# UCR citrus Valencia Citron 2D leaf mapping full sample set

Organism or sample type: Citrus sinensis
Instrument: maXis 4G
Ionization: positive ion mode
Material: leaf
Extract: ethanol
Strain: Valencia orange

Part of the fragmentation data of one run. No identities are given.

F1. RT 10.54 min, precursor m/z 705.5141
705.5164  1000
703.7924  64
703.3521  48
685.4449  76
617.8698  68
596.6754  64
532.1308  76
528.8738  84
477.1990  56
470.2935  100
442.9638  72
363.2381  96
355.9460  44
327.0601  92
258.9242  147
247.0902  72
117.0932  116

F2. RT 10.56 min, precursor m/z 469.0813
469.0789  1000
467.2748  33
432.0655  38
431.0870  29
407.8500  40
373.8095  53
363.0114  31
358.1664  57
344.0077  35
301.1434  119
299.0406  33
285.0014  29
252.0340  108
234.9729  57
228.0984  51
227.0409  35
227.0197  20
225.0517  104
225.0245  42
207.0346  38
189.0069  57
172.9882  57
165.0724  27

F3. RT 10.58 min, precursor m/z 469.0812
469.0799  1000
467.3399  46
467.2653  21
443.0913  43
431.1312  27
431.0732  28
430.9846  34
406.7422  59
401.8256  53
361.9799  28
301.1303  59
231.0813  32
227.0176  21
225.0235  57
224.0596  37
208.0309  32
183.0410  21
172.0765  36
164.9176  41
161.1283  30
99.0781  36

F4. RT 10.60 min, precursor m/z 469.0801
469.0829  1000
467.2886  116
467.1595  76
450.1121  80
431.0702  80
425.7935  111
396.1574  49
369.7081  58
341.0157  129
338.2165  142
316.1515  98
299.0558  84
245.1028  67
227.0351  76
225.0429  142
182.0930  102
181.0810  76
98.9827  80

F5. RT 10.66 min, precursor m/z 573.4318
573.4339  1000
571.3646  37
569.4432  22
555.1948  35
553.9631  38
546.8837  35
537.3659  29
536.4034  29
529.4046  24
517.8470  61
507.4318  29
490.4199  27
445.2786  32
443.8245  35
417.7961  24
385.6705  26
382.7817  53
378.2995  27
369.9375  40
345.8170  26
299.9643  46
296.9377  26
292.2163  29
234.1828  32
215.9975  40
198.8615  35
169.1216  30
147.1093  35

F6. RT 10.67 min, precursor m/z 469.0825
469.0858  1000
466.8416  175
466.3330  83
439.8529  96
384.0482  105
361.1852  52
357.0338  105
355.0664  79
353.8549  70
341.8059  100
319.8988  70
291.1975  109
285.0096  105
265.1937  74
213.9925  96
205.9775  61
199.1374  79
183.0432  79
173.9829  70
149.0444  79
98.9179  105

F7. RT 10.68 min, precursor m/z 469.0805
469.0792  1000
467.2440  67
451.8079  75
432.0939  101
431.0873  56
429.0965  67
423.2062  78
387.2000  60
359.1572  63
344.0103  71
340.3060  93
310.8939  86
226.9457  86
224.0723  86
216.0029  78
210.9899  75
196.9284  108
187.0259  82
132.9854  90
80.9473  82

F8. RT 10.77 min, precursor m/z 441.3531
441.3528  1000
439.3921  84
439.2229  49
421.8233  46
421.3499  57
418.2450  59
399.8094  59
374.9194  49
359.2518  67
355.0302  49
353.1824  70
341.0100  59
309.1946  40
277.8912  62
213.0490  30
206.0459  59
177.0913  54
173.0487  78
172.1176  59
133.0947  49
108.0845  86
99.0703  65
98.9808  46

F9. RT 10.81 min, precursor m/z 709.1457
709.1489  1000
707.1923  96
705.2070  60
648.4236  69
626.8989  51
624.8989  60
581.0859  57
570.6554  57
555.2606  93
456.8643  54
449.0999  90
447.1238  60
407.4473  69
403.9810  75
396.2020  57
390.3594  54
366.2854  75
360.0757  63
359.8505  48
359.0274  45
357.0664  48
282.0490  54
280.9246  72
277.2193  51
225.0370  57
223.0622  48
155.0068  93
120.0137  51

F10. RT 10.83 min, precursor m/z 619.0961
619.0987  1000
616.3754  98
579.9389  65
560.7921  98
540.0113  57
491.3520  71
470.9555  107
443.2315  60
420.2291  77
417.0190  48
416.0452  51
359.0666  83
347.9680  122
328.1525  77
298.8078  60
265.2585  48
264.0267  62
252.9597  65
241.0199  71
204.1270  68
180.0401  98
177.0513  60
175.1362  86
173.1179  74
168.9655  48
117.0928  57
115.0825  86
81.0320  113

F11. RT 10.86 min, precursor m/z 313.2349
297.1354  41
283.0190  49
225.1455  175
197.1501  39
181.1200  82
167.1008  144
151.0763  91
143.1265  34
140.0747  43
139.0723  387
139.0285  38
138.0556  43
131.0867  34
127.0921  39
126.0284  99
125.0550  42
93.0300  34
90.9801  37
83.0835  37
82.0325  72
81.0301  1000
77.0092  50

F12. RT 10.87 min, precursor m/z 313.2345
311.2053  45
310.1650  33
299.0752  78
291.8368  37
262.9622  54
262.0296  45
260.8550  43
256.1408  46
248.9947  32
248.0566  52
237.1110  46
226.1461  54
225.1495  349
215.1168  35
199.1334  35
181.1220  50
178.9692  37
177.9751  46
173.9756  35
167.1084  165
151.0781  65
139.0718  412
127.1110  37
109.0603  254
97.0611  56
93.0279  54
81.0297  1000
77.0038  48

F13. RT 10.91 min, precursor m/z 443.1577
441.3506  158
433.0327  59
429.0625  94
405.2721  74
390.7106  138
380.7083  148
362.0736  54
297.0639  54
286.0218  103
277.1147  379
227.0158  177
226.0489  291
225.0412  1000
224.0118  94
223.0615  59
209.0048  84
208.0324  69
207.0363  261
207.0157  99
190.9873  54
169.0384  167

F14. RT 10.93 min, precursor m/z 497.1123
497.1085  1000
495.4568  37
495.3642  98
495.3372  80
494.9772  57
494.1878  29
494.1204  27
481.9379  66
472.0222  37
469.0695  35
466.0799  41
453.3379  39
449.1016  45
443.3708  39
440.2503  27
433.0907  51
398.8453  33
397.7947  35
355.0609  33
340.2719  37
339.3087  29
327.8366  37
311.9240  25
285.0117  39
253.0770  35
237.9788  55
196.0658  41
151.0099  78

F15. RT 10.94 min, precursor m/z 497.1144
497.1131  1000
495.3401  63
492.8657  22
484.8877  30
480.8293  23
477.8293  26
470.4834  27
469.0788  19
460.7346  27
453.1487  22
431.0867  51
429.0869  27
406.1489  23
389.4349  24
387.8913  20
356.0667  20
351.8375  27
349.1805  21
339.0628  19
331.1172  22
283.0308  20
277.1131  21
262.1946  18
246.8551  36
243.1670  25
227.0359  22
179.0768  29
107.0467  21

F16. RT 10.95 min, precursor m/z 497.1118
497.1126  1000
495.3479  85
494.3487  15
481.1449  11
476.1318  25
471.0751  10
470.0887  29
467.8434  13
459.2415  11
454.2110  12
452.8987  15
441.3305  13
436.8619  15
435.8737  13
431.0986  11
430.0681  13
398.3449  11
361.0256  31
356.0648  12
349.2826  22
332.1158  11
322.9329  13
281.0605  13
236.9868  13
168.0356  19
148.0461  18
121.0603  18
101.0965  15

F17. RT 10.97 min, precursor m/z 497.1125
497.1091  1000
495.5577  31
495.3536  115
495.2942  57
495.1249  44
494.7299  33
494.3517  31
494.1908  25
476.6794  21
450.0923  57
444.3123  38
436.1825  46
431.0826  61
428.3687  27
394.2303  36
377.9200  27
373.8336  38
369.1815  31
319.2036  40
285.0239  33
284.8275  40
277.1570  50
266.9973  21
238.1482  38
223.0232  46
168.0330  23
125.0307  59

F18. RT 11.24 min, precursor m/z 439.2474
439.2535  1000
400.2379  87
398.8268  83
372.0288  72
353.1768  116
352.6788  80
313.2926  80
290.0117  72
227.9964  87
191.1419  65
176.8795  98
175.1090  72
123.1160  83
80.9456  69
77.0271  138

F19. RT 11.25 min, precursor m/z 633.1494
633.1495  1000
447.1214  15
432.0894  10
374.1008  17
373.1013  43
372.0981  40
371.1016  45
361.0343  12
358.0569  17
357.0640  34
356.0771  10
356.0537  14
355.0685  30
301.0657  12
299.0618  29
297.0779  24
287.0077  11
286.0062  13
285.0090  9
268.9995  11
266.9972  12
227.0157  10
226.0453  17
225.0566  26
225.0425  33
224.0591  14
223.0659  19
209.0220  10

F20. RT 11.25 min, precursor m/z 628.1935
447.1237  127
446.1218  189
445.1172  235
429.0914  117
373.0975  273
372.1010  351
371.0999  1000
359.0248  153
357.0702  118
356.0688  224
355.0695  594
341.0369  68
301.0625  63
300.0588  105
299.0621  566
298.0760  70
297.0849  74
285.0063  369
281.0489  257
268.0007  75
266.9978  243
226.0386  102
225.0426  417
224.0697  70
223.0641  575
209.0110  79
191.0017  74
149.0482  67

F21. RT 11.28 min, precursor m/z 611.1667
446.1203  98
445.1194  148
429.0903  198
373.0921  117
372.1027  309
371.1022  884
360.0248  102
359.0263  391
357.0699  212
356.0680  447
355.0693  1000
300.0627  125
299.0600  401
297.0783  105
287.0104  126
285.0093  874
283.0302  104
281.0507  167
268.9758  136
267.9989  111
266.9990  223
226.0421  198
225.0419  573
224.0648  177
223.0618  547
207.0323  138
167.0561  96
149.0436  154

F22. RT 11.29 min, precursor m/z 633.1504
633.1503  1000
448.1137  10
447.1187  26
445.1182  9
432.0904  6
431.0881  8
374.0989  19
373.0981  64
372.1042  41
371.1013  46
361.0250  11
360.0260  5
357.0699  29
356.0703  25
355.0670  28
301.0587  14
300.0641  11
299.0754  22
298.0817  8
286.0084  10
285.0081  16
268.9956  10
227.0395  13
226.0431  26
225.0628  21
225.0394  22
224.0638  12
223.0636  34

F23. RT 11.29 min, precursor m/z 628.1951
445.1183  187
429.0909  106
373.0930  229
372.1021  395
371.1003  1000
360.0334  134
359.0290  248
357.0704  124
356.0688  296
355.0685  824
300.0627  209
299.0614  705
297.0809  209
286.0072  172
285.0081  694
281.0495  202
268.9803  134
267.9989  98
266.9980  387
265.0202  124
227.0265  109
226.0420  227
225.0422  752
224.0654  155
223.0632  686
209.0121  97
207.0290  90
167.0562  99

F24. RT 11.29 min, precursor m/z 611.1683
609.4284  138
445.1122  184
429.0873  173
373.0924  302
372.1007  376
371.0998  857
359.0278  204
357.0710  335
356.0706  478
355.0691  1000
303.0205  122
301.0608  150
300.0628  151
299.0624  640
286.0079  173
285.0092  714
281.0517  114
268.9799  172
266.9980  175
239.0908  91
226.0464  106
225.0421  450
224.0643  232
223.0620  848
207.0328  191
150.0467  91
149.0405  111
91.0571  90

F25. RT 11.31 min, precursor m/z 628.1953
625.4182  92
489.0446  109
445.1004  269
429.0875  211
373.0995  235
372.0933  473
371.0979  1000
359.0286  204
357.0674  194
356.0707  425
355.0685  561
301.0585  241
300.0690  126
299.0608  742
287.0031  122
285.0100  585
283.0315  221
282.0527  116
281.0517  299
266.9917  221
225.0755  88
225.0407  350
224.0678  180
223.0635  626
207.0115  88
167.0555  95
149.0395  102
147.0616  92

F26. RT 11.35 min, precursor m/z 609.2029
609.2012  1000
607.3248  46
607.2863  39
607.2007  28
607.1541  55
606.2125  35
583.3536  46
581.7189  25
555.4253  39
504.7789  35
457.1212  44
438.7434  39
423.1878  58
373.1144  28
359.0305  35
356.0701  35
355.0693  71
301.0660  32
293.1325  37
285.0117  62
284.9852  39
282.0757  48
273.1337  41
224.0594  48
223.0580  69
223.0453  53
215.1407  51
167.0594  85

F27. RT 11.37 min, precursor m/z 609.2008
609.2013  1000
607.1829  159
606.2871  62
570.2123  53
518.0675  50
503.1143  59
488.8826  74
462.3570  82
445.0981  41
410.3294  50
409.3338  50
371.1010  79
360.2944  91
358.0720  79
299.0679  47
292.2306  47
286.0009  41
276.9590  68
243.2098  47
226.0405  79
221.0280  74
212.9153  56
209.0134  65
207.0379  100
190.9038  118
184.8879  38
176.1367  65
111.0714  74

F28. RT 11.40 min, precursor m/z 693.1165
693.1208  1000
691.4415  74
689.4873  40
689.4379  47
681.8583  40
678.5443  67
655.1130  87
581.1059  38
569.0513  36
506.0854  76
478.9724  72
432.0591  31
423.8739  36
411.2616  38
401.9837  34
362.0419  87
360.3191  220
346.9694  36
325.9946  43
305.1006  34
259.0471  72
242.8440  38
222.0809  54
209.1042  40
169.0615  38
168.0481  45
98.9196  49
92.0562  70

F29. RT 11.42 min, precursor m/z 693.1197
693.1180  1000
691.4994  25
691.4459  16
689.9394  19
662.4410  16
656.1398  21
655.1057  22
649.1282  19
643.2097  17
634.5322  24
624.3770  22
618.3151  23
584.6810  17
582.1080  31
581.1104  41
567.0532  19
552.0402  20
513.0385  21
506.0567  25
404.9595  26
402.9737  22
401.9876  24
361.3175  17
344.9788  25
331.0113  16
293.0797  21
175.1383  23
169.0584  23

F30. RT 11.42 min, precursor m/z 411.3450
411.3433  1000
409.3242  39
409.2891  69
393.2407  101
267.1864  59
